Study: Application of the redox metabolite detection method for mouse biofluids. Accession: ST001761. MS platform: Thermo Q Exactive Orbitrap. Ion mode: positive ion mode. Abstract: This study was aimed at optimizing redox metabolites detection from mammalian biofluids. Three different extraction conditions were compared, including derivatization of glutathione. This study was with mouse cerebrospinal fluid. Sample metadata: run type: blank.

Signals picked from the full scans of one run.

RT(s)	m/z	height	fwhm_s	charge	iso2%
258	226.097	3.0e4	12	-	-
260	209.013	4.4e4	14	-	-
260	369.351	4.2e4	17	-	-
260	740.674	4.1e4	30	-	-
260	188.129	3.9e4	32	-	-
260	125.082	3.9e4	11	-	-
261	682.596	4.6e4	36	-	-
263	337.143	3.8e4	15	-	-
263	362.211	3.5e4	14	-	-
263	846.752	3.1e4	11	-	-
264	928.830	4.5e4	81	-	-
264	249.206	3.6e4	8	-	-
264	182.129	3.2e4	11	-	-
264	127.112	3.0e4	12	-	-
264	96.044	2.7e4	8	-	-
266	808.737	6.1e4	95	-	-
266	205.137	4.7e4	27	-	-
266	837.771	4.5e4	36	-	-
266	211.181	3.8e4	14	-	-
266	490.401	3.7e4	36	-	-
266	145.170	3.5e4	11	-	-
266	164.136	3.1e4	12	-	-
267	220.199	3.4e4	14	-	-
269	173.154	5.0e4	23	-	-
269	810.752	4.3e4	38	-	-
269	452.394	4.1e4	20	-	-
271	157.097	4.0e4	36	-	-
271	229.235	3.9e4	69	-	-
271	267.172	3.5e4	30	-	-
272	517.296	6.4e4	83	-	-
272	173.120	6.0e4	30	-	-
272	195.084	5.7e4	141	-	-
272	355.284	5.4e4	148	-	-
272	354.124	5.2e4	56	-	-
272	235.154	5.0e4	111	-	-
272	128.118	4.4e4	50	-	-
272	768.704	4.4e4	51	-	-
272	227.200	3.8e4	26	-	-
272	87.044	3.3e4	21	-	-
272	189.149	3.2e4	18	-	-
272	354.285	3.2e4	11	-	-
274	875.786	5.6e4	83	-	-
274	823.756	5.2e4	77	-	-
274	327.078	5.1e4	45	-	-
274	766.690	4.3e4	23	-	-
274	708.486	4.2e4	35	-	-
274	226.159	4.2e4	8	-	-
274	139.112	4.0e4	12	-	-
274	316.161	3.8e4	33	-	-
274	332.005	3.8e4	26	-	-
274	309.227	3.4e4	39	-	-
274	234.134	3.2e4	21	-	-
275	824.768	6.8e4	86	1	-
275	556.441	5.2e4	12	-	-
275	838.782	4.4e4	50	-	-
275	616.477	4.3e4	26	-	-
275	160.097	4.0e4	24	-	-
277	794.721	6.7e4	107	1	-
277	900.800	6.2e4	83	-	-
277	143.154	6.1e4	167	-	-
277	906.843	5.7e4	93	-	-
277	239.128	5.1e4	196	-	-
277	686.200	4.1e4	18	-	-
277	539.164	3.0e4	11	-	-
278	626.534	4.5e4	44	-	-
278	111.055	4.2e4	12	-	-
278	472.339	3.5e4	24	-	-
278	181.122	3.4e4	23	-	-
278	337.143	3.4e4	12	-	-
280	209.013	4.0e4	42	-	-
280	174.992	3.7e4	23	-	-
281	820.737	5.4e4	81	-	-
281	114.103	3.7e4	15	-	-
281	489.359	3.2e4	23	-	-
283	212.112	5.4e4	26	-	-
283	122.060	3.5e4	30	-	-
283	178.108	3.2e4	14	-	-
284	796.736	6.4e4	101	-	-
284	852.797	5.6e4	92	-	-
284	432.238	5.4e4	161	-	-
284	862.783	5.2e4	36	-	-
284	296.045	4.7e4	36	-	-
284	471.105	3.9e4	18	-	-
286	422.338	3.5e4	24	-	-
287	177.091	4.7e4	20	-	-
287	629.553	4.5e4	66	-	-
287	118.065	3.7e4	26	-	-
287	202.108	3.4e4	9	-	-
289	864.798	5.2e4	90	-	-
289	408.368	4.4e4	113	-	-
289	159.149	4.0e4	23	-	-
289	183.101	3.6e4	23	-	-
290	570.457	4.3e4	89	-	-
290	181.145	2.8e4	14	-	-
292	139.112	3.7e4	23	-	-
292	81.045	3.3e4	11	-	-
293	180.159	4.4e4	92	-	-
293	137.082	4.2e4	48	-	-
293	332.005	4.1e4	17	-	-
293	663.452	3.5e4	15	-	-
